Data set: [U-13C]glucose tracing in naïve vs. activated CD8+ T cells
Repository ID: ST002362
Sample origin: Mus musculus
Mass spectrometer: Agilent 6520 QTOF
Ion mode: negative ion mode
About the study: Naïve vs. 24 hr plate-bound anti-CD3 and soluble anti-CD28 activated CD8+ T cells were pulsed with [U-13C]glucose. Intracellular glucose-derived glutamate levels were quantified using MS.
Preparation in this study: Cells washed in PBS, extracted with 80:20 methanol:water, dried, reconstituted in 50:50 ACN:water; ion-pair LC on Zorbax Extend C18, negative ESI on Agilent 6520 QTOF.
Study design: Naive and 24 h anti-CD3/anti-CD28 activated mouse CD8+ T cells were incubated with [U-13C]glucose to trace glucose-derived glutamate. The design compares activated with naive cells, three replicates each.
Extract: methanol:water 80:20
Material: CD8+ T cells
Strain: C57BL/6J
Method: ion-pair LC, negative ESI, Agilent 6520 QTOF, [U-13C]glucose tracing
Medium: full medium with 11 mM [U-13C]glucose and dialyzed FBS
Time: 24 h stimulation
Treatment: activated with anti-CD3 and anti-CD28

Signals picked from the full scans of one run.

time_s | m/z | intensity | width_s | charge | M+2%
401 | 323.106 | 1.6e3 | 2 | - | -
401 | 497.092 | 1.4e3 | 2 | 1 | -
401 | 569.981 | 1.4e3 | 1 | - | -
401 | 619.057 | 1.2e3 | 1 | 1 | 80
401 | 687.933 | 1.2e3 | 1 | - | -
402 | 448.017 | 4.8e3 | 1 | 1 | -
402 | 450.022 | 2.9e3 | 2 | 1 | -
402 | 545.994 | 2.5e3 | 2 | - | -
402 | 548.000 | 1.9e3 | 2 | - | -
402 | 333.070 | 1.7e3 | 1 | - | -
402 | 501.107 | 1.6e3 | 2 | - | -
402 | 452.030 | 1.3e3 | 2 | - | -
402 | 332.071 | 3.4e3 | 2 | - | -
402 | 132.048 | 3.2e3 | 5 | - | -
402 | 131.047 | 3.1e3 | 5 | - | -
402 | 105.066 | 2.8e3 | 4 | - | -
402 | 497.096 | 2.0e3 | 2 | 1 | 110
402 | 133.052 | 1.4e3 | 5 | - | -
402 | 801.073 | 1.3e3 | 1 | - | -
402 | 679.108 | 2.0e3 | 2 | 1 | 103
402 | 779.092 | 1.9e3 | 2 | 1 | 90
402 | 333.074 | 1.8e3 | 2 | - | -
402 | 777.082 | 1.5e3 | 2 | 1 | -
402 | 683.119 | 1.4e3 | 2 | 1 | 49
402 | 106.069 | 1.3e3 | 4 | - | -
403 | 757.108 | 1.8e3 | 4 | 1 | 72
403 | 665.148 | 1.5e3 | 3 | 1 | -
403 | 272.089 | 3.2e3 | 3 | 1 | -
403 | 314.097 | 2.2e3 | 3 | - | -
403 | 104.062 | 2.7e3 | 4 | - | -
403 | 274.096 | 1.8e3 | 3 | - | -
403 | 290.072 | 1.3e3 | 3 | - | -
404 | 288.066 | 1.6e3 | 4 | - | -
404 | 653.120 | 1.3e3 | 2 | 1 | 101
404 | 651.112 | 1.2e3 | 3 | 1 | -
405 | 404.053 | 3.7e3 | 3 | 1 | -
405 | 406.060 | 2.6e3 | 2 | - | -
405 | 247.033 | 4.4e3 | 2 | - | -
405 | 408.063 | 1.3e3 | 4 | - | -
405 | 545.994 | 4.4e3 | 2 | 1 | -
405 | 448.018 | 3.6e3 | 3 | 1 | 74
405 | 197.039 | 3.5e3 | 3 | - | -
405 | 548.000 | 2.8e3 | 2 | 1 | -
405 | 665.953 | 2.5e3 | 1 | - | -
405 | 269.014 | 1.4e3 | 1 | - | -
405 | 550.008 | 1.3e3 | 3 | - | -
405 | 667.960 | 1.3e3 | 2 | - | -
406 | 268.011 | 3.9e3 | 3 | - | -
406 | 270.017 | 1.7e3 | 3 | - | -
406 | 214.033 | 1.7e3 | 3 | - | -
406 | 569.985 | 1.4e3 | 3 | - | -
406 | 385.965 | 2.6e3 | 3 | - | -
406 | 210.963 | 2.2e3 | 7 | - | -
406 | 567.977 | 1.6e3 | 3 | - | -
406 | 407.945 | 1.2e3 | 3 | - | -
406 | 456.845 | 2.4e3 | 6 | - | -
406 | 239.028 | 1.3e3 | 1 | - | -
406 | 203.067 | 3.5e3 | 2 | - | -
406 | 287.086 | 1.9e3 | 3 | - | -
406 | 357.969 | 1.9e3 | 3 | - | -
406 | 576.804 | 1.6e3 | 6 | - | -
406 | 289.090 | 1.2e3 | 2 | - | -
407 | 74.025 | 2.7e3 | 3 | - | -
407 | 287.986 | 1.9e3 | 3 | - | -
407 | 305.998 | 1.3e3 | 2 | - | -
407 | 186.038 | 4.8e3 | 3 | - | -
407 | 259.090 | 3.6e3 | 2 | - | -
407 | 179.054 | 1.6e3 | 4 | - | -
407 | 221.052 | 3.4e3 | 3 | - | -
407 | 295.967 | 1.3e3 | 1 | - | -
407 | 248.963 | 1.3e3 | 2 | - | -
407 | 132.867 | 1.2e3 | 7 | - | -
408 | 176.007 | 3.3e3 | 2 | - | -
408 | 249.049 | 2.4e3 | 2 | - | -
408 | 294.084 | 1.2e3 | 2 | - | -
408 | 165.970 | 1.2e3 | 3 | - | -
408 | 467.891 | 1.2e3 | 2 | - | -
408 | 336.887 | 4.4e3 | 6 | - | -
408 | 205.992 | 2.8e3 | 2 | - | -
408 | 347.930 | 2.1e3 | 2 | - | -
409 | 198.918 | 3.1e3 | 5 | - | -
409 | 63.963 | 1.6e3 | 3 | - | -
409 | 154.928 | 2.5e3 | 4 | - | -
409 | 554.822 | 2.1e3 | 6 | - | -
409 | 226.982 | 1.7e3 | 6 | - | -
409 | 283.061 | 1.6e3 | 1 | - | -
409 | 124.007 | 2.4e3 | 6 | - | -
409 | 132.946 | 1.4e3 | 4 | - | -
409 | 955.971 | 4.8e3 | 7 | 1 | 34
409 | 434.863 | 3.5e3 | 6 | - | -
409 | 283.057 | 1.4e3 | 2 | - | -
410 | 119.036 | 1.7e3 | 2 | - | -
410 | 232.936 | 1.2e3 | 4 | - | -
410 | 982.992 | 1.2e3 | 4 | - | -
410 | 134.866 | 1.6e3 | 7 | - | -
411 | 192.022 | 2.6e3 | 13 | - | -
411 | 364.117 | 1.7e3 | 2 | 1 | -
411 | 273.970 | 1.5e3 | 6 | - | -
411 | 202.024 | 1.2e3 | 2 | - | -
411 | 254.999 | 4.6e3 | 7 | - | -
411 | 335.130 | 2.9e3 | 7 | - | -
411 | 371.948 | 2.8e3 | 6 | 1 | -
411 | 256.002 | 2.2e3 | 6 | - | -
411 | 373.955 | 1.6e3 | 6 | - | -
411 | 373.952 | 1.5e3 | 3 | - | -
411 | 411.021 | 2.1e3 | 5 | - | -
411 | 374.960 | 1.2e3 | 5 | - | -
412 | 407.008 | 2.7e3 | 5 | - | -
412 | 431.005 | 1.2e3 | 1 | - | -
412 | 409.016 | 2.7e3 | 5 | - | -
412 | 444.076 | 2.3e3 | 4 | - | -
412 | 446.082 | 2.1e3 | 4 | - | -
412 | 311.039 | 1.7e3 | 4 | - | -
412 | 412.025 | 1.3e3 | 5 | - | -
412 | 410.019 | 2.6e3 | 5 | - | -
412 | 138.046 | 1.3e3 | 3 | - | -
412 | 412.022 | 1.3e3 | 4 | - | -
412 | 432.004 | 1.2e3 | 3 | - | -
412 | 294.073 | 3.0e3 | 5 | - | -
412 | 448.089 | 1.8e3 | 3 | - | -
413 | 117.014 | 4.6e3 | 3 | - | -
413 | 445.078 | 2.2e3 | 5 | - | -
413 | 447.086 | 2.0e3 | 4 | - | -
413 | 71.014 | 1.6e3 | 3 | - | -
413 | 442.070 | 1.3e3 | 3 | - | -
413 | 313.047 | 1.2e3 | 3 | - | -
413 | 114.018 | 4.4e3 | 4 | - | -
413 | 118.016 | 3.4e3 | 3 | - | -
413 | 91.050 | 2.9e3 | 3 | - | -
413 | 116.020 | 2.6e3 | 4 | - | -
413 | 119.026 | 1.7e3 | 1 | - | -
413 | 449.091 | 1.3e3 | 4 | - | -
414 | 233.017 | 3.6e3 | 6 | - | -
414 | 275.091 | 2.0e3 | 2 | - | -
414 | 307.071 | 1.6e3 | 1 | - | -
414 | 300.103 | 1.3e3 | 3 | - | -
414 | 276.102 | 4.1e3 | 6 | - | -
414 | 234.020 | 1.6e3 | 6 | - | -
414 | 263.079 | 1.5e3 | 2 | - | -
414 | 267.072 | 3.4e3 | 5 | - | -
414 | 234.022 | 1.8e3 | 2 | - | -
414 | 314.117 | 1.6e3 | 3 | - | -
414 | 312.048 | 1.5e3 | 3 | - | -
414 | 333.122 | 1.5e3 | 5 | - | -
414 | 309.033 | 1.4e3 | 1 | - | -
415 | 261.073 | 3.7e3 | 3 | 1 | -
415 | 132.870 | 1.3e3 | 2 | - | -
416 | 200.019 | 2.1e3 | 3 | - | -
416 | 269.978 | 1.7e3 | 3 | - | -
416 | 218.033 | 4.7e3 | 3 | - | -
416 | 192.059 | 2.9e3 | 2 | - | -
416 | 134.866 | 1.5e3 | 3 | - | -
416 | 955.972 | 4.2e3 | 3 | - | -
416 | 176.935 | 3.8e3 | 3 | - | -
416 | 233.076 | 2.5e3 | 1 | - | -
416 | 164.957 | 2.1e3 | 2 | - | -
416 | 210.963 | 1.8e3 | 3 | - | -
416 | 982.991 | 1.5e3 | 3 | - | -
416 | 345.011 | 1.3e3 | 2 | - | -
416 | 226.984 | 1.2e3 | 2 | - | -
416 | 311.091 | 1.6e3 | 4 | - | -
416 | 216.018 | 1.5e3 | 2 | - | -
416 | 132.867 | 1.2e3 | 3 | - | -
417 | 309.085 | 2.8e3 | 6 | - | -
417 | 226.981 | 1.3e3 | 2 | - | -
417 | 305.077 | 3.9e3 | 1 | - | -
417 | 307.077 | 2.7e3 | 5 | - | -
417 | 394.117 | 1.6e3 | 1 | - | -
417 | 566.156 | 1.5e3 | 1 | - | -
417 | 285.993 | 1.2e3 | 1 | - | -
417 | 544.175 | 4.5e3 | 9 | 1 | -
417 | 546.181 | 3.4e3 | 9 | 1 | 50
417 | 362.105 | 1.3e3 | 2 | - | -
417 | 412.100 | 1.3e3 | 3 | - | -
417 | 513.146 | 3.4e3 | 10 | - | -
418 | 479.186 | 2.3e3 | 2 | - | -
419 | 1158.093 | 4.7e3 | 7 | 1 | 14
419 | 128.038 | 1.5e3 | 3 | - | -
419 | 313.113 | 1.3e3 | 3 | - | -
420 | 243.039 | 4.9e3 | 3 | - | -
420 | 479.188 | 1.7e3 | 6 | - | -
420 | 448.125 | 3.2e3 | 4 | - | -
420 | 405.142 | 3.9e3 | 5 | 1 | -
422 | 454.115 | 1.4e3 | 2 | - | -
422 | 428.114 | 2.0e3 | 3 | - | -
422 | 422.088 | 1.3e3 | 3 | - | -
423 | 107.045 | 3.7e3 | 3 | - | -
423 | 105.038 | 2.9e3 | 3 | - | -
423 | 424.094 | 1.4e3 | 3 | - | -
423 | 427.148 | 3.9e3 | 2 | - | -
423 | 411.106 | 3.9e3 | 4 | - | -
423 | 106.042 | 1.9e3 | 3 | - | -
423 | 74.025 | 1.4e3 | 3 | - | -
424 | 364.114 | 1.6e3 | 3 | - | -
424 | 288.009 | 1.2e3 | 4 | - | -
424 | 187.994 | 2.6e3 | 3 | - | -
424 | 171.006 | 2.4e3 | 4 | - | -
424 | 428.110 | 1.7e3 | 3 | - | -
425 | 167.996 | 2.3e3 | 3 | - | -
425 | 248.054 | 4.6e3 | 4 | - | -
